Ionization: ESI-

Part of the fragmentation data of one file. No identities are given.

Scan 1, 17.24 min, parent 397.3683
397.368 <100.0>

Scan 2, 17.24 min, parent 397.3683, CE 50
351.362 <5.7>
352.369 <1.0>
397.368 <100.0>

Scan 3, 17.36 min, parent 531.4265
531.425 <100.0>

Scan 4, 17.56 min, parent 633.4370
633.436 <100.0>

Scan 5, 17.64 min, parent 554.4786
554.479 <100.0>

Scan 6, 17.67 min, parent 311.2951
84.009 <6.9>
112.986 <17.2>
151.996 <4.9>
180.973 <12.9>
219.984 <4.2>
243.982 <5.2>
248.081 <8.9>
248.960 <69.4>
249.963 <4.2>
267.270 <4.5>
287.971 <17.1>
297.153 <15.6>
298.159 <3.4>
311.295 <100.0>

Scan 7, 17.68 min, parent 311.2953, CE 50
311.167 <2.4>
311.296 <100.0>

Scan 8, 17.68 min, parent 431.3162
311.295 <100.0>
312.298 <26.8>

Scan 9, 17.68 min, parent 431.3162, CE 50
161.025 <3.2>
431.316 <100.0>

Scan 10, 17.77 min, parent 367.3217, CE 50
321.316 <4.1>
367.321 <100.0>

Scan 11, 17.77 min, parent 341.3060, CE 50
295.300 <10.8>
341.307 <100.0>

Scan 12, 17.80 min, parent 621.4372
621.437 <100.0>

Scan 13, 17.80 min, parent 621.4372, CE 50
44.998 <87.2>
621.437 <100.0>

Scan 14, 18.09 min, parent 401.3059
401.306 <100.0>

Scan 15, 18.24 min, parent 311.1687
311.169 <100.0>

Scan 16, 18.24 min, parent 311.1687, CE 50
183.013 <8.1>
311.168 <100.0>

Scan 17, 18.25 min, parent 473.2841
473.283 <100.0>

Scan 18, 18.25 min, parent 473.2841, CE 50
205.160 <5.5>
473.282 <100.0>

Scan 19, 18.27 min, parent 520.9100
452.923 <100.0>
